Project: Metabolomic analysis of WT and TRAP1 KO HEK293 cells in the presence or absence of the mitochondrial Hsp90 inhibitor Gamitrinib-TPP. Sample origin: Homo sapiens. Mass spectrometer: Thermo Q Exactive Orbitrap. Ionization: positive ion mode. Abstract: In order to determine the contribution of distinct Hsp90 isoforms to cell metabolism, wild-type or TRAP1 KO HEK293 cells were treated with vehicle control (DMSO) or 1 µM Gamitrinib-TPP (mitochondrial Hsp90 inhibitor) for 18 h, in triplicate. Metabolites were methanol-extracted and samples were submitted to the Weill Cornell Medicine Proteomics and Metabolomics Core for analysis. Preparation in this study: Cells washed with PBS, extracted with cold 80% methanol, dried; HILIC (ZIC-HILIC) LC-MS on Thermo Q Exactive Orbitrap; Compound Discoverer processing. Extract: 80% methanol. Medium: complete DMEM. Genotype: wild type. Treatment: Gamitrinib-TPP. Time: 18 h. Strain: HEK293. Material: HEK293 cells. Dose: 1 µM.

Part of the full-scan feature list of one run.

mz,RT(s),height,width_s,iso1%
204.124,1290,1.4e5,15,-
154.159,1290,1.3e5,20,-
197.140,1290,1.3e5,14,-
236.113,1290,1.2e5,8,-
153.151,1291,4.5e4,15,-
178.134,1292,2.8e5,16,-
142.123,1292,2.0e5,18,-
136.125,1292,1.6e5,16,-
191.142,1292,1.6e5,16,-
250.191,1292,1.6e5,18,-
179.142,1292,1.6e5,16,-
211.131,1292,1.2e5,18,-
166.122,1292,1.2e5,15,-
192.149,1292,1.0e5,15,-
169.085,1292,9.8e4,19,-
207.055,1292,9.8e4,15,-
162.090,1292,9.8e4,15,-
236.176,1292,9.3e4,15,-
207.031,1292,8.6e4,15,-
222.160,1292,7.9e4,15,-
137.060,1292,7.4e4,6,-
149.045,1292,6.2e4,8,-
169.133,1292,5.8e4,19,-
91.057,1294,2.8e5,19,-
131.107,1294,2.6e5,20,-
109.101,1294,1.1e5,16,-
81.070,1294,1.1e5,15,-
167.112,1294,9.0e4,18,-
157.086,1294,8.2e4,16,-
109.063,1294,8.1e4,15,-
235.204,1294,7.2e4,15,-
74.046,1294,6.0e4,10,-
78.046,1294,5.9e4,13,-
131.070,1294,5.4e4,13,-
75.044,1294,4.9e4,8,-
113.096,1295,2.7e5,15,-
89.060,1295,8.2e4,15,-
117.091,1295,8.2e4,12,-
142.110,1295,7.5e4,15,-
120.056,1296,1.6e5,18,-
121.064,1296,1.2e5,16,-
199.169,1296,9.5e4,16,-
151.061,1296,6.3e4,15,-
143.107,1297,2.9e5,18,-
141.091,1297,2.0e5,18,-
96.068,1297,1.5e5,16,-
101.034,1297,1.4e5,14,-
124.096,1297,1.2e5,16,-
108.055,1297,1.2e5,14,-
221.103,1297,1.2e5,19,-
113.060,1297,9.3e4,16,-
124.101,1297,8.7e4,15,-
300.079,1297,6.5e4,15,-
108.081,1297,5.3e4,15,-
175.119,1299,3.0e5,8,-
166.097,1299,2.9e5,10,-
80.049,1299,2.8e5,18,-
130.061,1299,2.7e5,10,-
103.075,1299,2.6e5,19,-
130.159,1299,2.6e5,19,-
163.133,1299,2.6e5,19,-
170.129,1299,2.6e5,9,-
181.108,1299,2.5e5,10,-
153.127,1299,2.4e5,18,-
82.065,1299,2.4e5,16,-
212.095,1299,2.3e5,8,-
142.061,1299,2.3e5,13,-
127.050,1299,2.2e5,9,-
97.101,1299,2.1e5,16,-
185.103,1299,2.1e5,9,-
182.092,1299,2.0e5,5,-
135.117,1299,1.9e5,14,-
148.087,1299,1.8e5,11,-
171.087,1299,1.8e5,8,-
111.055,1299,1.8e5,20,-
171.149,1299,1.5e5,18,-
169.072,1299,1.5e5,13,-
193.108,1299,1.4e5,8,-
149.023,1299,1.3e5,10,-
168.077,1299,1.3e5,5,-
347.954,1299,1.3e5,6,-
154.061,1299,1.3e5,8,-
203.112,1299,1.1e5,18,-
136.051,1299,1.1e5,15,-
175.098,1299,1.1e5,15,-
155.107,1299,1.0e5,14,-
157.122,1299,1.0e5,14,-
168.096,1299,9.9e4,15,-
215.158,1299,9.2e4,15,-
91.073,1299,9.1e4,15,-
113.132,1299,8.9e4,15,-
155.143,1299,8.5e4,13,-
116.058,1299,8.4e4,8,-
209.140,1299,8.4e4,16,-
167.106,1299,8.2e4,14,-
150.066,1299,7.5e4,13,-
180.159,1299,7.3e4,16,-
238.166,1299,7.3e4,8,-
170.154,1299,6.8e4,15,-
185.165,1299,6.6e4,15,-
